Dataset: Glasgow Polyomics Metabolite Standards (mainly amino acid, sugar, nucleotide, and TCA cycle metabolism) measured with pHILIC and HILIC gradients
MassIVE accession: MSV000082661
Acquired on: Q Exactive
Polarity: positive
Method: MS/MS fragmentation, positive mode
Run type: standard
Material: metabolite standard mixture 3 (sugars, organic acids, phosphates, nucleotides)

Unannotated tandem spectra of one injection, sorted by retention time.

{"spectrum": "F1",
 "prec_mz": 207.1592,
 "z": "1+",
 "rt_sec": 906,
 "peak_list": {"190.0445": 1,"151.0963": 2,"148.8779": 1,"145.1227": 1,"138.0467": 1,"133.0859": 9,"132.0823": 1,"130.0866": 1,"120.0811": 1,"107.0702": 7,"105.0701": 1,"101.0962": 12,"93.0696": 1,"89.0597": 100,"83.0856": 9,"73.0648": 2,"67.0545": 1,"59.0494": 2,"57.0702": 52,"55.0546": 27,"53.0025": 6}}

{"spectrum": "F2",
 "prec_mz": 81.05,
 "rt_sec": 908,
 "peak_list": {"81.0528": 19,"65.9937": 100,"64.9859": 4,"64.0144": 7,"63.0066": 24,"61.0109": 1}}

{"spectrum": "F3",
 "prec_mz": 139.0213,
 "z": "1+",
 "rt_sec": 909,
 "peak_list": {"121.0398": 2,"93.0447": 3,"83.0492": 1,"79.0212": 100,"63.9980": 28,"62.9901": 2,"62.0187": 2,"61.0399": 10,"61.0109": 10,"56.9651": 4,"55.0546": 2}}

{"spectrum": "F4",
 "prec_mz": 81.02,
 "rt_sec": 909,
 "peak_list": {"81.0170": 84,"65.9937": 100,"64.9859": 4,"64.0145": 8,"63.0067": 26}}

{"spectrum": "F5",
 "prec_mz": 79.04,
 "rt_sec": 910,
 "peak_list": {"63.9979": 100,"62.9901": 4,"62.0187": 7,"61.0109": 23}}

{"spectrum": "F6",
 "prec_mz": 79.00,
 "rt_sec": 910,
 "peak_list": {"63.9979": 100,"62.9901": 4,"62.0187": 8,"61.0109": 24}}

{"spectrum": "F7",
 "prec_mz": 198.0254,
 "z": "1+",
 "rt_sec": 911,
 "peak_list": {"198.0252": 2,"180.9987": 7,"152.0198": 3,"151.9836": 2,"120.0114": 56,"108.9777": 99,"92.0165": 4,"90.9671": 58,"80.9463": 4,"78.9671": 35,"74.9900": 8,"74.0059": 100,"73.0285": 44,"61.0109": 2,"59.9667": 3,"55.0182": 12}}

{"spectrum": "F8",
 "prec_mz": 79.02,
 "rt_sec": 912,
 "peak_list": {"79.0212": 82,"63.9979": 100,"62.9901": 4,"62.0187": 7,"61.0109": 24}}

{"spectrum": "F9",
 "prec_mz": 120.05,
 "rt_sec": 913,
 "peak_list": {"79.0212": 100,"63.9979": 47,"62.9901": 2,"62.0187": 3,"61.0109": 13}}

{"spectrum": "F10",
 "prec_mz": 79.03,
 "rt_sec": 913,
 "peak_list": {"63.9979": 100,"62.9901": 4,"62.0187": 7,"61.0109": 23}}

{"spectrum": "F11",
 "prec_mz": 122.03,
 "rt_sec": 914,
 "peak_list": {"112.0394": 1,"107.0729": 1,"105.0335": 2,"105.0005": 2,"88.0231": 7,"86.9899": 4,"81.0699": 1,"81.0170": 100,"79.0542": 4,"79.0179": 4,"76.0215": 15,"74.9753": 2,"65.9937": 48,"64.9859": 2,"64.0144": 4,"63.0066": 14,"62.9292": 2,"58.9953": 24,"56.9651": 51,"53.0390": 1}}

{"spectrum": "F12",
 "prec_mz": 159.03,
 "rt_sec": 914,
 "peak_list": {"116.0052": 1,"95.0088": 4,"86.0035": 1,"81.0170": 98,"79.0212": 100,"72.9372": 1,"72.0808": 3,"72.0444": 5,"65.9937": 23,"63.9979": 28,"63.0067": 8,"62.9900": 3,"62.0187": 3,"61.0109": 10,"56.9651": 5,"55.9347": 4}}

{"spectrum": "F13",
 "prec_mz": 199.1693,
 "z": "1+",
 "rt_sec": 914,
 "peak_list": {"111.1169": 31,"108.9779": 1,"83.0855": 3,"75.0093": 1,"74.0059": 1,"71.0492": 3,"69.0700": 100,"67.0544": 1,"57.0702": 3,"55.0546": 19,"53.0026": 12}}

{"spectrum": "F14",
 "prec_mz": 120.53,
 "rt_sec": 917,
 "peak_list": {"80.0495": 2,"80.0246": 6,"80.0208": 2,"79.0213": 100,"65.0013": 1,"63.9980": 51,"62.9902": 2,"62.0187": 3,"61.0109": 13}}

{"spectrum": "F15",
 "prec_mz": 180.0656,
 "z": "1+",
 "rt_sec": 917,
 "peak_list": {"152.0624": 4,"105.0336": 100,"95.0492": 9,"86.0035": 1,"81.0335": 2,"77.0387": 2,"56.9651": 8,"55.0182": 1,"53.0390": 39,"51.0233": 5}}

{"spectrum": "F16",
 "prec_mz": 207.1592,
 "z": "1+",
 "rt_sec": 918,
 "peak_list": {"151.1364": 1,"151.0966": 2,"133.0861": 6,"130.0865": 2,"107.0703": 7,"101.0962": 12,"89.0597": 100,"87.9066": 1,"83.0856": 5,"73.0648": 1,"67.0415": 1,"59.0495": 2,"57.0702": 63,"55.0546": 24,"53.0026": 5}}

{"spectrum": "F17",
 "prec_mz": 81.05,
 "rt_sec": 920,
 "peak_list": {"81.0528": 18,"65.9937": 100,"64.9859": 4,"64.0145": 8,"63.0067": 25,"61.0109": 1}}

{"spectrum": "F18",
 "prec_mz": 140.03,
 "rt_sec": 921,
 "peak_list": {"116.9948": 6,"112.0393": 42,"98.9842": 100,"94.0288": 3,"80.0246": 2,"79.0212": 2,"71.0604": 3,"53.0025": 2}}

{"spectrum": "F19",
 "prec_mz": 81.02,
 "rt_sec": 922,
 "peak_list": {"81.0170": 83,"65.9937": 100,"64.9859": 4,"64.0145": 8,"63.0066": 26,"61.0109": 1}}

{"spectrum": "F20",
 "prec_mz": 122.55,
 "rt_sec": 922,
 "peak_list": {"105.0004": 9,"96.0443": 4,"88.0232": 4,"87.9933": 1,"86.9899": 11,"82.0205": 1,"81.0170": 25,"80.0495": 10,"79.0543": 1,"79.0178": 2,"77.0248": 4,"76.0216": 61,"65.9937": 14,"63.0066": 3,"59.9986": 7,"59.9946": 4,"58.9953": 100,"57.9875": 4,"56.9651": 35}}

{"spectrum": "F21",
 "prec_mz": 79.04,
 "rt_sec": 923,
 "peak_list": {"63.9979": 100,"62.9901": 4,"62.0187": 8,"61.0108": 25}}

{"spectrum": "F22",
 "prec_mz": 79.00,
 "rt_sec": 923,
 "peak_list": {"63.9979": 100,"62.9901": 4,"62.0187": 8,"61.0109": 24}}

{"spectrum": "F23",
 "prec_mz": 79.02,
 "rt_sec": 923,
 "peak_list": {"79.0212": 78,"63.9979": 100,"62.9901": 4,"62.0187": 7,"61.0109": 24}}

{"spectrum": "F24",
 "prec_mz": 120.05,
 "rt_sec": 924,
 "peak_list": {"79.0212": 100,"63.9979": 50,"62.9901": 2,"62.0187": 4,"61.0109": 14}}

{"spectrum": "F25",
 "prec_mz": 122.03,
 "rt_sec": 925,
 "peak_list": {"122.0268": 1,"105.0005": 7,"88.0393": 1,"86.9899": 14,"81.0170": 10,"76.0216": 63,"65.9937": 6,"63.0066": 2,"58.9953": 100,"57.9875": 4,"56.9651": 6}}

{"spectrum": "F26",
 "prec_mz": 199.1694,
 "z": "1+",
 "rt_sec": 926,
 "peak_list": {"111.1169": 31,"108.9778": 1,"83.0855": 5,"71.0492": 3,"69.0700": 100,"67.0544": 2,"57.0702": 2,"55.0546": 20,"53.9978": 1,"53.0390": 1,"53.0026": 12}}

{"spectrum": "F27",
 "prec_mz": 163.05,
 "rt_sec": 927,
 "peak_list": {"122.0271": 20,"116.9662": 2,"105.0006": 12,"100.0215": 1,"86.9900": 13,"76.0216": 62,"58.9953": 100,"57.9875": 4}}

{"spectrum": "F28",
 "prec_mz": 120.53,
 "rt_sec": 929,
 "peak_list": {"80.0494": 2,"80.0245": 6,"80.0207": 2,"79.0212": 100,"65.0013": 1,"63.9979": 51,"62.9901": 2,"62.0187": 4,"61.0109": 13}}

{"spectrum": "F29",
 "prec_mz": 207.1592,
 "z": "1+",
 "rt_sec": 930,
 "peak_list": {"151.0965": 2,"144.8356": 1,"133.0859": 7,"130.0863": 3,"120.0806": 1,"107.0702": 6,"105.0698": 1,"101.0960": 12,"89.0597": 100,"83.0855": 8,"73.0648": 5,"59.0494": 1,"57.0702": 49,"55.0546": 27,"53.0025": 7}}

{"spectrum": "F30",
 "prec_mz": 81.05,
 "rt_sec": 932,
 "peak_list": {"81.0529": 19,"65.9937": 100,"64.9859": 4,"64.0145": 8,"63.0067": 25}}
